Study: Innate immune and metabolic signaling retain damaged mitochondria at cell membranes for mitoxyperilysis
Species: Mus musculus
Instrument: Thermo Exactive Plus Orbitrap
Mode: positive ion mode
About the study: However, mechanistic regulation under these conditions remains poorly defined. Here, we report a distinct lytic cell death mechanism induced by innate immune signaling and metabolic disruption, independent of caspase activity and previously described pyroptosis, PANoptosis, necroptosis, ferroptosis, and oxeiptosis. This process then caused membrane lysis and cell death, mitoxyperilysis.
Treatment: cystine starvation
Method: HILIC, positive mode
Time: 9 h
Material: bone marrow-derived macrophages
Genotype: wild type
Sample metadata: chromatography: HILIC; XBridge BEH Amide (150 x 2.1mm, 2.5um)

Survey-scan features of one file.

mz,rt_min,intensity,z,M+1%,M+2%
136.1032,12.32,2.3e5,-,-,-
150.0581,12.36,7.1e5,-,-,-
366.1509,12.36,4.7e5,-,-,-
404.2346,12.36,4.2e5,-,-,-
308.1627,12.36,4.1e5,-,-,-
136.0215,12.36,4.0e5,-,-,-
116.1432,12.36,3.2e5,-,-,-
293.2686,12.36,3.2e5,-,-,-
271.2047,12.36,2.7e5,-,-,-
279.2528,12.36,2.5e5,-,-,-
239.1748,12.40,8.1e5,-,-,-
263.1050,12.40,6.7e5,-,-,-
345.0014,12.40,6.4e5,-,-,-
341.0073,12.40,3.7e5,-,-,-
257.1639,12.40,3.0e5,-,-,-
256.8199,12.40,2.6e5,-,-,-
205.0638,12.40,2.6e5,-,-,-
80.9477,12.43,2.1e6,-,-,-
343.0043,12.43,7.7e5,-,-,-
226.0817,12.43,6.2e5,-,-,-
524.2974,12.43,5.0e5,1,27,-
204.0863,12.43,2.3e5,-,-,-
115.1228,12.47,7.5e5,-,-,-
316.2834,12.47,3.5e5,-,-,-
138.1276,12.51,1.8e6,1,10,-
353.1153,12.51,3.8e5,-,-,-
215.1749,12.51,3.5e5,-,-,-
195.1142,12.51,2.6e5,-,-,-
363.2881,12.55,1.2e6,1,25,-
526.3130,12.55,1.1e6,1,27,-
451.2175,12.55,3.0e5,-,-,-
227.1749,12.55,2.8e5,-,-,-
361.2725,12.63,2.6e6,1,23,-
87.0439,12.63,9.1e5,-,-,-
621.3004,12.63,8.1e5,1,34,-
378.2374,12.63,7.4e5,1,18,-
166.0720,12.63,4.4e5,-,-,-
174.0547,12.63,3.1e5,-,-,-
643.2829,12.63,2.9e5,-,-,-
153.0405,12.68,2.8e6,1,6,-
339.2881,12.68,2.7e6,1,23,-
418.1418,12.68,8.2e5,1,26,-
352.1643,12.68,4.5e5,-,-,-
139.0500,12.72,9.9e5,-,-,-
323.1897,12.72,2.2e5,-,-,-
202.1070,12.76,1.2e6,-,-,-
88.1119,12.76,9.8e5,-,-,-
367.1711,12.76,9.0e5,-,-,-
281.1156,12.76,8.2e5,-,-,-
321.1927,12.76,6.7e5,-,-,-
116.0453,12.76,5.7e5,-,-,-
184.0965,12.76,4.6e5,-,-,-
242.0993,12.76,4.3e5,-,-,-
605.3069,12.76,2.9e5,-,-,-
253.2266,12.76,2.6e5,-,-,-
172.1461,12.80,3.0e6,1,9,-
601.3333,12.80,1.9e6,-,-,-
136.1119,12.80,1.8e6,-,-,-
153.1384,12.80,1.7e6,-,-,-
159.0511,12.80,1.5e6,-,-,-
206.0842,12.80,1.4e6,-,-,-
170.1412,12.80,9.6e5,-,-,-
260.1848,12.80,9.2e5,1,14,-
623.3144,12.80,9.2e5,1,29,-
341.3037,12.80,8.2e5,-,-,-
171.0897,12.80,7.3e5,-,-,-
391.1751,12.80,6.5e5,-,-,-
96.0806,12.80,5.3e5,-,-,-
90.0629,12.80,4.8e5,-,-,-
185.1281,12.80,4.0e5,-,-,-
156.1381,12.80,3.6e5,-,-,-
119.0854,12.80,2.8e5,-,-,-
313.2726,12.80,2.5e5,-,-,-
181.9985,12.80,2.4e5,-,-,-
280.2140,12.84,2.7e6,1,15,31
587.3539,12.84,1.1e6,1,41,-
603.2916,12.84,7.4e5,-,-,-
126.0660,12.84,7.4e5,-,-,-
122.0962,12.84,6.9e5,-,-,-
152.0565,12.84,3.8e5,-,-,-
298.1136,12.84,2.6e5,-,-,-
581.3070,12.88,1.5e6,1,29,-
155.9740,12.88,1.3e6,-,-,-
599.3178,12.88,6.3e5,-,-,-
197.0005,12.88,6.2e5,-,-,-
132.1018,12.88,4.9e5,-,-,-
98.5119,12.88,4.7e5,-,-,-
344.2531,12.88,4.0e5,-,-,-
274.0913,12.91,3.3e6,1,10,-
198.0870,12.91,3.2e6,1,10,-
318.1801,12.91,2.7e6,1,14,-
292.1017,12.91,1.6e6,1,13,-
157.1334,12.91,9.5e5,-,-,-
700.5692,12.91,9.0e5,1,37,-
172.1564,12.91,6.6e5,-,-,-
585.3384,12.91,6.6e5,-,-,-
520.5079,12.91,4.9e5,-,-,-
682.5585,12.91,4.1e5,-,-,-
155.1541,12.91,3.9e5,-,-,-
538.5189,12.91,3.2e5,-,-,-
83.0854,12.95,1.4e6,-,-,-
862.6209,12.95,4.1e5,1,54,-
261.1438,12.95,3.1e5,-,-,-
588.8549,12.95,2.9e5,-,-,-
579.3479,12.95,2.7e5,2,70,-
213.1957,12.99,1.0e6,-,-,-
342.2375,12.99,4.0e5,1,22,-
169.1333,12.99,3.3e5,-,-,-
125.1072,13.03,1.6e6,1,7,-
377.1443,13.03,1.0e6,-,-,-
559.3224,13.03,5.0e5,-,-,-
301.1511,13.03,4.6e5,-,-,-
239.2112,13.03,3.0e5,-,-,-
129.1021,13.07,3.0e6,1,7,-
221.1693,13.11,6.1e5,2,25,-
246.2057,13.16,1.9e6,1,15,-
465.3440,13.16,1.7e6,-,-,-
187.1438,13.16,1.2e6,-,-,-
120.0806,13.16,6.5e5,-,-,-
272.1848,13.16,4.7e5,-,-,-
441.3311,13.16,3.1e5,-,-,-
184.1442,13.19,5.4e5,-,-,-
114.0548,13.19,4.8e5,-,-,-
253.1903,13.19,3.9e5,-,-,-
307.2663,13.19,3.7e5,-,-,-
132.0654,13.19,2.9e5,-,-,-
295.1279,13.19,2.3e5,-,-,-
267.1671,13.23,1.4e6,1,19,-
137.0027,13.23,9.3e5,-,-,-
267.0715,13.23,6.8e5,-,-,-
285.0819,13.23,5.3e5,-,-,-
225.1956,13.23,4.7e5,-,-,-
166.0861,13.23,3.3e5,-,-,-
172.1693,13.23,3.2e5,-,-,-
113.0537,13.23,2.8e5,-,-,-
162.0581,13.23,2.8e5,-,-,-
255.1736,13.23,2.3e5,-,-,-
297.1257,13.27,2.5e6,1,14,5
441.2444,13.27,2.5e6,1,22,-
119.0351,13.27,1.5e6,-,-,-
137.0878,13.27,1.5e6,-,-,-
496.1776,13.27,1.1e6,-,-,-
170.0961,13.27,1.0e6,-,-,-
228.0974,13.27,9.1e5,-,-,-
404.2531,13.27,4.6e5,-,-,-
286.1500,13.27,3.3e5,-,-,-
329.1443,13.27,2.6e5,-,-,-
368.1724,13.31,1.1e6,1,16,-
137.0041,13.31,1.1e6,-,-,-
139.0460,13.31,6.0e5,-,-,-
120.0191,13.31,3.0e5,-,-,-
358.9828,13.31,2.9e5,-,-,-
99.0915,13.31,2.7e5,-,-,-
158.0728,13.31,2.3e5,-,-,-
137.0230,13.31,2.3e5,-,-,-
124.0868,13.35,1.2e6,-,-,-
137.0887,13.35,1.1e6,-,-,-
285.2164,13.35,4.1e5,-,-,-
184.1693,13.39,1.3e6,-,-,-
266.1379,13.39,1.0e6,-,-,-
406.2145,13.39,5.6e5,-,-,-
88.0868,13.39,5.3e5,-,-,-
197.1646,13.39,4.6e5,-,-,-
102.0911,13.39,4.3e5,-,-,-
419.3143,13.43,1.7e6,-,-,-
563.9414,13.43,3.0e5,-,-,-
259.2049,13.43,2.8e5,-,-,-
85.0645,13.43,2.3e5,-,-,-
285.2415,13.43,2.2e5,-,-,-
138.1275,13.46,2.3e6,1,9,-
165.1384,13.46,1.6e6,-,-,-
513.2658,13.46,1.5e6,1,24,-
581.3254,13.46,3.2e5,-,-,-
316.2219,13.46,3.2e5,-,-,-
246.1822,13.46,2.7e5,-,-,-
123.1166,13.50,8.4e5,-,-,-
450.0467,13.50,5.6e5,-,-,-
206.1746,13.50,5.4e5,-,-,-
141.1021,13.50,5.2e5,-,-,-
733.9552,13.50,4.0e5,2,91,-
140.1067,13.50,3.9e5,-,-,-
186.1617,13.50,3.7e5,-,-,-
271.0943,13.50,2.6e5,-,-,-
250.2270,13.50,2.6e5,-,-,-
112.0755,13.50,2.5e5,-,-,-
208.1804,13.54,2.0e6,1,16,-
119.0351,13.54,1.8e6,-,-,-
110.0347,13.54,1.5e6,-,-,-
185.1282,13.54,5.7e5,-,-,-
90.0629,13.54,4.9e5,-,-,-
137.0612,13.54,3.6e5,-,-,-
164.1389,13.54,2.8e5,-,-,-
130.1224,13.54,2.5e5,-,-,-
137.0295,13.58,5.6e5,-,-,-
137.0674,13.58,3.1e5,-,-,-
137.0207,13.58,2.4e5,-,-,-
137.0234,13.58,2.3e5,-,-,-
314.1448,13.62,3.2e6,1,12,-
559.1491,13.62,2.7e6,1,23,-
281.1156,13.62,1.7e6,-,-,-
